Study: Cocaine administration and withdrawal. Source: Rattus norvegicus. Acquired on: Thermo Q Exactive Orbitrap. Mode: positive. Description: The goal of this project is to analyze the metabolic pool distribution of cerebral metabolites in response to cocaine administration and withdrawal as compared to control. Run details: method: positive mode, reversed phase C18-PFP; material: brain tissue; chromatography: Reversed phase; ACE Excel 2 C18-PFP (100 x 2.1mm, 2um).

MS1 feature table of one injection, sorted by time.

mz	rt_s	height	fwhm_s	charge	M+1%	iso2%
904.6	340	4.6e4	3	-	-	-
849.7	340	4.0e4	4	-	-	-
463.4	340	3.9e4	11	-	-	-
850.4	340	3.9e4	9	-	-	-
369.2	340	3.9e4	6	-	-	-
751.4	340	3.8e4	5	-	-	-
689.5	340	3.8e4	6	-	-	-
574.3	340	3.5e4	6	-	-	-
478.8	340	3.3e4	2	-	-	-
828.1	340	3.3e4	3	-	-	-
681.5	340	3.3e4	8	-	-	-
589.5	340	3.2e4	6	-	-	-
659.6	340	3.2e4	4	-	-	-
97.0	340	1.2e5	2	-	-	-
906.0	340	8.8e4	6	1	52	-
709.5	340	8.8e4	3	1	68	-
363.3	340	5.5e4	6	-	-	-
464.7	340	5.1e4	3	-	-	-
910.5	340	4.3e4	4	-	-	-
781.8	340	4.0e4	6	-	-	-
655.8	340	3.9e4	3	-	-	-
750.7	340	3.8e4	6	-	-	-
882.7	340	3.8e4	5	-	-	-
851.2	340	3.7e4	3	-	-	-
739.2	340	3.5e4	6	-	-	-
687.6	340	3.5e4	3	-	-	-
625.0	340	3.4e4	4	-	-	-
973.4	341	5.5e4	2	1	47	-
612.6	341	5.0e4	9	-	-	-
905.6	341	4.8e4	4	-	-	-
757.7	341	4.7e4	3	-	-	-
722.1	341	4.0e4	6	-	-	-
662.5	341	3.7e4	3	-	-	-
807.4	341	3.6e4	3	-	-	-
314.4	341	3.6e4	12	-	-	-
708.5	341	1.1e5	3	-	-	-
717.7	341	9.1e4	2	-	-	-
683.9	341	7.6e4	2	1	37	-
812.6	341	7.4e4	4	1	40	-
664.6	341	6.6e4	3	-	-	-
